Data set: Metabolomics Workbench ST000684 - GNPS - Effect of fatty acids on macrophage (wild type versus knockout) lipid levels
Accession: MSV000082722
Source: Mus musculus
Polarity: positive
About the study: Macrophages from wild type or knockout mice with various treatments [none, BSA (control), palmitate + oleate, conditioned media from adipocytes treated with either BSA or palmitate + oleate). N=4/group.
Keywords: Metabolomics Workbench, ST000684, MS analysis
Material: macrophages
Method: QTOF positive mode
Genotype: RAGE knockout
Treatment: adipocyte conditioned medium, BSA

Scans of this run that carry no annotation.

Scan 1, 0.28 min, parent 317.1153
strong (>30%): 256.961
medium (5-30%): 282.246 98.975 59.062 88.111 196.912
weak (<5%): 214.954 300.255 257.261

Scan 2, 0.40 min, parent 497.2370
strong (>30%): 497.236 316.921 136.939
medium (5-30%): 218.943 234.917 398.924 300.946 332.894
weak (<5%): 414.898

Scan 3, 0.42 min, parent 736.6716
strong (>30%): 736.673 292.873 294.873 638.914 234.917 540.713 638.883 332.891 540.875
medium (5-30%): 638.847

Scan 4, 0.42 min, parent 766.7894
strong (>30%): 766.787 292.877 570.829 586.809 668.817
medium (5-30%): 488.828 472.855 308.850 316.921 332.894

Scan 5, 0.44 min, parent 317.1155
strong (>30%): 136.940 317.115 218.943
medium (5-30%): 234.917

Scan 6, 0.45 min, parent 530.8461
strong (>30%): 176.872 317.116 351.106 136.940 234.918 236.917 470.810 218.945 486.840 253.086

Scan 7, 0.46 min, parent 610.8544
strong (>30%): 425.137 332.897 512.872 414.895 316.915 415.210
medium (5-30%): 551.121 548.736 136.942 234.914

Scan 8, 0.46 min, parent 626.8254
strong (>30%): 425.136
medium (5-30%): 426.155 427.140 409.166 315.093 426.136 387.092 176.873 582.898 240.165

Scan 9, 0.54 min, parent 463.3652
strong (>30%): 463.363 88.113
medium (5-30%): 376.260

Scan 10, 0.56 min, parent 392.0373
strong (>30%): 375.247 376.257 149.024 374.248
medium (5-30%): 150.027 293.197 127.078 292.194 357.253 265.185

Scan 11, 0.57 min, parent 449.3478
strong (>30%): 449.351
medium (5-30%): 74.097 376.259

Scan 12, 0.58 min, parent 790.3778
strong (>30%): 414.217 415.221
medium (5-30%): 387.181
weak (<5%): 404.207

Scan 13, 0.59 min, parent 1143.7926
strong (>30%): 768.540 393.287 376.260 1143.797 751.514

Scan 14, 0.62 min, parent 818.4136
strong (>30%): 415.212 432.239 818.414
medium (5-30%): 387.182 404.207 119.085 281.138

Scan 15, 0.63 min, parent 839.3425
strong (>30%): 464.369 463.365 453.168
medium (5-30%): 425.137 839.341
weak (<5%): 88.112

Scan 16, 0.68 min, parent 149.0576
strong (>30%): 149.058 121.029 65.041 105.035 77.040 93.035
medium (5-30%): 51.026

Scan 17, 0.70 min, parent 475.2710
strong (>30%): 475.274
medium (5-30%): 376.261 59.063 415.213
weak (<5%): 416.210 119.084 60.065 100.113 458.223 120.090

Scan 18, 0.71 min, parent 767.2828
strong (>30%): 453.167 392.255
medium (5-30%): 376.265 374.245 767.286
weak (<5%): 308.204

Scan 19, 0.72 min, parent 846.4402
strong (>30%): 415.211 432.238 846.442
medium (5-30%): 119.087 281.134

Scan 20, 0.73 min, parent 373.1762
strong (>30%): 373.178 59.063
medium (5-30%): 338.270 320.276 356.215 315.260 324.225 356.253 306.209 290.085

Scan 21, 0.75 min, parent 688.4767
strong (>30%): 274.274
medium (5-30%): 230.248 503.307 212.239
weak (<5%): 653.471

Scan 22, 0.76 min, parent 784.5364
strong (>30%): 376.259 393.285 784.534
medium (5-30%): 392.254 767.507
weak (<5%): 409.286 599.508

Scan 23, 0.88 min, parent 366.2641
strong (>30%): 88.113 366.265
weak (<5%): 279.094 147.080

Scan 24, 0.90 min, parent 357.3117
strong (>30%): 59.062 357.307
medium (5-30%): 340.290 321.293 339.289 339.250 88.113 340.202 340.355 322.250

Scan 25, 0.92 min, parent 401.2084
strong (>30%): 401.208 59.063
medium (5-30%): 88.112
weak (<5%): 341.095 296.954 89.117

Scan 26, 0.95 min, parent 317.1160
strong (>30%): 317.116 282.252
medium (5-30%): 300.261 256.964 281.253 264.239 300.230 250.189
weak (<5%): 257.184 281.266

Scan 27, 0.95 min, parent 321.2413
strong (>30%): 321.241
medium (5-30%): 259.275 257.267 238.153 303.235
weak (<5%): 258.273 200.971 119.088 279.223 304.220

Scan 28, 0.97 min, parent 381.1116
strong (>30%): 381.110
medium (5-30%): 102.127 103.131
weak (<5%): 239.129 251.061 260.962 252.054 364.315 298.968 280.159

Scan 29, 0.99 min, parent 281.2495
strong (>30%): 151.028 150.026 149.023
medium (5-30%): 207.089 263.238 245.224 281.254 206.094
weak (<5%): 122.033 239.151

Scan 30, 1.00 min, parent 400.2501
strong (>30%): 88.113 400.247
medium (5-30%): 351.253
weak (<5%): 365.309 383.280 365.277 333.247 311.286

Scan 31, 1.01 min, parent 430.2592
strong (>30%): 430.257 88.113 413.227
medium (5-30%): 413.329 395.317 313.140 413.284 372.237 115.074 274.280

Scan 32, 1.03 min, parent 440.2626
strong (>30%): 440.268 423.242 180.980 198.990 311.116
medium (5-30%): 423.337 71.087 57.071 113.134 99.008

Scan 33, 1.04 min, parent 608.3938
strong (>30%): 296.256 335.126
medium (5-30%): 313.146 608.391 149.023 205.086 330.169
weak (<5%): 279.157

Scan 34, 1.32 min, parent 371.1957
strong (>30%): 371.197 59.063
medium (5-30%): 354.273 129.053 275.274 268.973 237.121 354.317 336.293
weak (<5%): 123.125

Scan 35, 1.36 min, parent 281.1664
strong (>30%): 151.027 150.025 149.022 281.168
medium (5-30%): 207.091 206.089
weak (<5%): 122.033 205.088 121.027

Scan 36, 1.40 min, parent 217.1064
strong (>30%): 217.107 98.976
medium (5-30%): 158.012 173.081 155.068 115.966 175.981
weak (<5%): 134.028 132.994 157.017

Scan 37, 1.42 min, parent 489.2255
strong (>30%): 392.341 105.070 59.064 472.305
medium (5-30%): 409.368 267.164 369.174 429.246 409.378 347.200

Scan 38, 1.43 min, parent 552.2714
strong (>30%): 552.274
medium (5-30%): 509.231 411.250
weak (<5%): 164.006 476.213 274.272 279.164 389.271 274.288 59.064

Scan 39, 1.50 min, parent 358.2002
strong (>30%): 341.095 309.205 256.964 291.233 341.269 358.202
medium (5-30%): 309.241 263.240 323.252 281.203

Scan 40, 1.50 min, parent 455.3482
strong (>30%): 455.346 414.337 397.311 314.282
medium (5-30%): 283.249 438.359 59.062 253.197 395.239 229.195

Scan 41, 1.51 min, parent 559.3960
strong (>30%): 559.394
medium (5-30%): 59.061 281.294 499.237 418.298
weak (<5%): 499.159 476.032 291.159 281.141 229.155

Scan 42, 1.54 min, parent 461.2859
strong (>30%): 461.289
medium (5-30%): 59.062 443.348 426.311 444.327 317.192
weak (<5%): 88.112 402.208 444.306 281.179

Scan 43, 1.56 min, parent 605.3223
strong (>30%): 605.330
medium (5-30%): 327.252 588.430 59.063
weak (<5%): 442.319 545.307 301.143 230.248 547.373 335.118

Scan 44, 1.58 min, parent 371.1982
strong (>30%): 228.132 227.127 371.196 59.062
medium (5-30%): 166.093 165.093 121.067 354.266 122.068 123.118

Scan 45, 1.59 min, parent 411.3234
strong (>30%): 293.182 59.064 351.221
medium (5-30%): 352.225 375.321 394.288 393.340 353.204 361.257 347.289

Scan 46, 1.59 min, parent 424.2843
strong (>30%): 239.148 407.340
medium (5-30%): 252.275 270.285 149.022 133.084 323.216 89.058 407.272 195.118

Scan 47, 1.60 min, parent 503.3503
strong (>30%): 503.356
medium (5-30%): 59.062 486.352 105.070
weak (<5%): 444.287 119.087 459.168 486.330 420.979 486.391

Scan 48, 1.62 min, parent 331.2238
strong (>30%): 331.225 314.146
medium (5-30%): 149.022 150.024 91.055 92.058 206.090 205.087 98.984 296.271

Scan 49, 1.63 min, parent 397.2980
strong (>30%): 379.298 277.203 271.159 361.309
medium (5-30%): 157.099 303.308 59.062 171.114 337.251 315.171

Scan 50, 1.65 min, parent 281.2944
strong (>30%): 151.028 281.295 150.027 149.023
medium (5-30%): 207.092 206.089
weak (<5%): 121.028 122.031 123.034 205.087

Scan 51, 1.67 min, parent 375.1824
strong (>30%): 375.183 293.180
medium (5-30%): 315.171 59.061 340.304 97.074 358.273
weak (<5%): 358.301 256.965 317.186

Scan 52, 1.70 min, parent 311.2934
strong (>30%): 293.179 311.297 294.203
medium (5-30%): 251.228 221.116 169.119 293.248 269.274 95.088 276.199

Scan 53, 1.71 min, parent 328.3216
strong (>30%): 311.294 328.319 310.313
medium (5-30%): 311.189 311.246 137.131 109.100 123.120 151.145 293.242

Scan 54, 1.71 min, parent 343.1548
strong (>30%): 302.144 284.267
medium (5-30%): 163.075 325.279 59.063 301.135 283.219 282.282 105.035 308.257

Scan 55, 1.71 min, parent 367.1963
strong (>30%): 367.197 88.112
medium (5-30%): 89.115 322.310 299.194
weak (<5%): 279.099 349.288

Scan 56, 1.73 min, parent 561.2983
strong (>30%): 561.294
medium (5-30%): 501.181 59.062
weak (<5%): 283.227 544.375 544.410 501.092 517.133 470.377 343.196

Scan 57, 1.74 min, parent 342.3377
strong (>30%): 301.141 283.264 342.336
weak (<5%): 307.261

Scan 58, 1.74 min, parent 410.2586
strong (>30%): 410.262 393.234 135.011 207.033
medium (5-30%): 120.996 102.987 393.212 225.037 193.019 132.143

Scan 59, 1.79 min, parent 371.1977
strong (>30%): 59.062 371.198
medium (5-30%): 354.301 129.054 336.298 123.117 353.315 354.339
weak (<5%): 326.318 354.261

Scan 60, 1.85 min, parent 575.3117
strong (>30%): 575.318 279.158 280.162 149.023
medium (5-30%): 205.084 206.092 150.026 59.061 297.243
weak (<5%): 515.244

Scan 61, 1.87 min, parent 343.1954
strong (>30%): 343.194
medium (5-30%): 302.145 284.266
weak (<5%): 163.074 283.266 301.148 326.285 301.133 269.140 139.003

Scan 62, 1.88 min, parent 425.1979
strong (>30%): 425.199
medium (5-30%): 408.343 239.149 408.261 240.153
weak (<5%): 133.087 89.060 407.312 365.181 389.338

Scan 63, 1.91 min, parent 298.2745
strong (>30%): 298.272 150.025 151.028 149.024
medium (5-30%): 281.164 207.095 256.966 197.119 281.243 196.915

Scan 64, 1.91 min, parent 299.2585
strong (>30%): 187.001 130.939 243.061
medium (5-30%): 249.218 151.033 282.283 239.161 59.062 267.234 96.950

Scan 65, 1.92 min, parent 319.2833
strong (>30%): 270.218 302.241 269.212 235.119 257.259
medium (5-30%): 301.176 59.061 151.097 89.064 199.142

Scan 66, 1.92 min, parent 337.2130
strong (>30%): 59.063 337.213
medium (5-30%): 320.287

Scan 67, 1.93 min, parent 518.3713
strong (>30%): 381.299 159.065 441.325
medium (5-30%): 483.375 459.298 501.340 265.249 119.086
weak (<5%): 504.344 483.351

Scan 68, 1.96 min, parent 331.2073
strong (>30%): 314.146 149.021 150.024 91.055 206.088 92.058
medium (5-30%): 316.181 252.999 59.063 313.146

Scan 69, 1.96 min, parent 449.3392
strong (>30%): 449.336
medium (5-30%): 59.063 389.200 291.221
weak (<5%): 376.335 88.113 369.203 432.356 414.288 389.222

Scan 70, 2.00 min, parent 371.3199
strong (>30%): 59.062 371.316
medium (5-30%): 336.297 354.294 336.285 354.314 129.053 123.114 354.372
weak (<5%): 88.113

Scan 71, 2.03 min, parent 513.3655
strong (>30%): 513.362
medium (5-30%): 328.207 327.200 184.074 395.399 496.382 495.373
weak (<5%): 409.201 453.194 495.350

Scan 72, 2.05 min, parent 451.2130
strong (>30%): 451.213
weak (<5%): 415.331 416.321 59.061 391.202 393.232 369.209 434.335 433.328 173.076

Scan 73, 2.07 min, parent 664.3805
strong (>30%): 647.362 549.486
medium (5-30%): 184.072 535.241 517.227 259.169 535.216 604.278
weak (<5%): 517.248 265.112

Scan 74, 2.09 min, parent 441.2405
strong (>30%): 441.241
weak (<5%): 59.063 367.204 88.114 424.361 367.176 424.253 381.221 380.939 381.133

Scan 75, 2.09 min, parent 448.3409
strong (>30%): 448.347 304.237
medium (5-30%): 413.296 395.293 303.226 81.071 431.306 322.257 321.246
weak (<5%): 303.239

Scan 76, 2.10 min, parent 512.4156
strong (>30%): 512.418 327.202
medium (5-30%): 133.086 495.385
weak (<5%): 89.062 184.073 494.356 326.234 177.109 306.301

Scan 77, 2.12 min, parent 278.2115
strong (>30%): 278.212 149.023 151.062
medium (5-30%): 166.085 158.012 205.085 98.975 150.054 261.241
weak (<5%): 121.029

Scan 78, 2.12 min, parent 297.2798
strong (>30%): 149.023 150.026 280.163
medium (5-30%): 206.090 205.087 121.029
weak (<5%): 280.263 256.270 122.034

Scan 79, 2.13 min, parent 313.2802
strong (>30%): 149.023 91.055 205.087
medium (5-30%): 59.063 313.278
weak (<5%): 239.069 295.191 296.197

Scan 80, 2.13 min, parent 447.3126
strong (>30%): 303.233 447.308
medium (5-30%): 321.244 374.303 257.228 59.064 412.313 95.087 429.389 123.117

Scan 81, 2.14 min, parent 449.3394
strong (>30%): 449.339
medium (5-30%): 59.063 376.325 123.116 414.305 431.326 310.279 389.153 376.344 329.240

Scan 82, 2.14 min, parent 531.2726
strong (>30%): 531.279 119.085
medium (5-30%): 411.183 133.061 472.288 307.113
weak (<5%): 397.195 253.097 243.093 411.202

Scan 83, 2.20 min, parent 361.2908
strong (>30%): 301.211 361.292
medium (5-30%): 301.140
weak (<5%): 163.073 164.081

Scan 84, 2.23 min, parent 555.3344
strong (>30%): 497.280 555.332
medium (5-30%): 299.190 454.183
weak (<5%): 477.145 441.223

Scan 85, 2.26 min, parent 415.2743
strong (>30%): 295.195
medium (5-30%): 355.214 415.279

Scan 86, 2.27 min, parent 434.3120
strong (>30%): 434.315
medium (5-30%): 399.331 361.298 417.330 381.323 393.289 353.314 59.063 376.270
weak (<5%): 393.173

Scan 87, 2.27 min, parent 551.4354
strong (>30%): 295.195 551.433

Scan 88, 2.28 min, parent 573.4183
strong (>30%): 573.415
medium (5-30%): 453.184
weak (<5%): 317.184 426.324 571.596 513.195 217.055 261.041 513.101 256.961

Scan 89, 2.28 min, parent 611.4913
strong (>30%): 551.435 295.196
medium (5-30%): 355.219

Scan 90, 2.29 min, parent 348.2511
strong (>30%): 348.251
medium (5-30%): 313.281 331.279 330.993 299.256 239.239 113.063 331.018 307.295 98.982

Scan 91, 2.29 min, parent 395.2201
strong (>30%): 313.169 378.268 295.197 378.330 354.190 363.291 354.232
medium (5-30%): 335.182 195.123 301.146

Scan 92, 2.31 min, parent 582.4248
strong (>30%): 524.372 582.423
medium (5-30%): 184.072 506.366
weak (<5%): 522.266 303.148

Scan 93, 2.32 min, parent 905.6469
strong (>30%): 845.627
medium (5-30%): 649.409 905.644 845.577 887.547
weak (<5%): 846.428

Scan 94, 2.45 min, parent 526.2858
strong (>30%): 526.290 465.236
weak (<5%): 406.189 341.306 167.980 327.201 508.396 509.419 184.073 509.388

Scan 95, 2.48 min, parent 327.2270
strong (>30%): 327.228
weak (<5%): 98.984 215.025 310.304 174.992 250.999 152.063 251.046 233.038 153.071

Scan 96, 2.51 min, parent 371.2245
strong (>30%): 371.225
medium (5-30%): 59.063
weak (<5%): 326.310 129.055 311.253 336.305 310.309 353.313 354.330 110.973

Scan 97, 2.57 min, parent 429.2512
strong (>30%): 429.254 295.195
medium (5-30%): 369.234
weak (<5%): 59.063

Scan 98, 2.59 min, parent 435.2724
strong (>30%): 353.266 104.992
medium (5-30%): 418.342 417.334 400.322 59.063 361.217 399.338 376.253 375.256

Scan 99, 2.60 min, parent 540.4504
strong (>30%): 540.445
medium (5-30%): 523.420 327.209 261.108
weak (<5%): 505.416 487.414 522.415 480.211 133.085 89.059

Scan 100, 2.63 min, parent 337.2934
strong (>30%): 337.293 59.063
weak (<5%): 279.094
